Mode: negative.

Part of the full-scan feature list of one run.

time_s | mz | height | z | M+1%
51 | 197.916 | 9.0e1 | - | -
52 | 269.054 | 3.7e1 | - | -
53 | 565.050 | 3.3e2 | 1 | 24
54 | 261.077 | 1.5e2 | - | -
54 | 606.097 | 1.4e2 | - | -
54 | 362.719 | 2.9e1 | - | -
55 | 195.053 | 5.3e2 | - | -
56 | 536.167 | 2.2e3 | - | -
56 | 257.896 | 5.0e1 | - | -
56 | 241.902 | 3.9e1 | - | -
56 | 179.056 | 3.6e1 | - | -
56 | 579.032 | 2.5e1 | - | -
57 | 669.056 | 2.0e2 | - | -
57 | 671.049 | 8.6e1 | - | -
57 | 295.006 | 7.3e1 | - | -
58 | 436.041 | 1.7e3 | - | -
58 | 438.042 | 3.7e2 | - | -
58 | 437.050 | 3.7e2 | - | -
58 | 452.136 | 6.5e1 | - | -
58 | 115.005 | 1.7e1 | - | -
60 | 245.898 | 4.1e1 | - | -
60 | 199.907 | 3.5e1 | - | -
61 | 243.901 | 1.1e2 | - | -
61 | 197.908 | 8.2e1 | - | -
61 | 536.991 | 3.8e1 | - | -
63 | 142.998 | 2.1e1 | - | -
65 | 164.893 | 2.4e1 | - | -
67 | 422.025 | 2.7e1 | - | -
69 | 246.943 | 3.5e1 | - | -
70 | 246.941 | 2.7e1 | - | -
73 | 161.894 | 3.4e1 | - | -
74 | 248.940 | 3.9e1 | - | -
74 | 210.048 | 2.9e1 | - | -
77 | 422.029 | 2.1e2 | - | -
78 | 304.792 | 1.9e1 | - | -
79 | 392.055 | 4.7e1 | - | -
80 | 390.056 | 4.1e2 | - | -
80 | 320.966 | 2.7e1 | - | -
81 | 306.077 | 1.6e2 | - | -
81 | 167.022 | 6.4e1 | - | -
85 | 363.991 | 4.3e1 | - | -
85 | 359.997 | 4.1e1 | - | -
85 | 254.081 | 3.9e1 | - | -
85 | 344.035 | 3.2e1 | - | -
85 | 291.073 | 1.9e1 | - | -
85 | 304.785 | 1.8e1 | - | -
86 | 306.079 | 4.1e2 | 1 | 18
86 | 362.002 | 9.3e1 | - | -
86 | 307.081 | 7.9e1 | - | -
86 | 433.958 | 7.0e1 | - | -
86 | 431.958 | 5.8e1 | - | -
86 | 358.992 | 5.2e1 | - | -
86 | 430.959 | 5.1e1 | - | -
86 | 427.963 | 4.2e1 | - | -
86 | 417.923 | 2.6e1 | - | -
86 | 305.786 | 2.0e1 | - | -
87 | 210.089 | 1.7e1 | - | -
89 | 540.057 | 1.5e2 | 1 | 27
89 | 250.943 | 3.4e1 | - | -
89 | 662.102 | 2.8e1 | - | -
89 | 224.024 | 2.5e1 | - | -
91 | 159.895 | 5.9e1 | - | -
92 | 557.918 | 2.4e1 | - | -
92 | 146.899 | 2.3e1 | - | -
93 | 453.143 | 1.7e1 | - | -
94 | 491.966 | 7.0e1 | - | -
94 | 440.042 | 5.4e1 | - | -
94 | 537.972 | 4.7e1 | - | -
94 | 560.930 | 3.9e1 | - | -
94 | 248.945 | 3.5e1 | - | -
94 | 436.556 | 3.3e1 | - | -
94 | 911.043 | 2.1e1 | - | -
95 | 436.040 | 2.1e3 | - | -
95 | 438.043 | 5.1e2 | - | -
95 | 437.051 | 4.9e2 | - | -
95 | 372.046 | 5.1e1 | - | -
95 | 534.962 | 4.9e1 | - | -
95 | 563.930 | 4.8e1 | - | -
95 | 873.100 | 2.7e1 | - | -
95 | 889.195 | 2.4e1 | - | -
97 | 247.944 | 2.5e1 | - | -
98 | 273.930 | 3.4e1 | - | -
98 | 144.894 | 1.8e1 | - | -
99 | 128.035 | 1.5e2 | 1 | 8
99 | 270.928 | 1.8e1 | - | -
102 | 452.138 | 8.3e1 | 1 | 21
102 | 508.062 | 3.4e1 | - | -
104 | 302.791 | 2.4e1 | - | -
104 | 304.789 | 2.1e1 | - | -
105 | 158.894 | 3.4e1 | - | -
105 | 246.940 | 3.0e1 | - | -
105 | 272.092 | 2.1e1 | - | -
107 | 250.945 | 3.3e1 | - | -
107 | 312.109 | 3.1e1 | - | -
108 | 438.034 | 2.6e1 | - | -
109 | 350.978 | 1.4e2 | - | -
109 | 348.014 | 4.9e1 | - | -
111 | 611.149 | 1.7e2 | 1 | 24
111 | 612.162 | 4.7e1 | - | -
112 | 326.119 | 1.8e1 | - | -
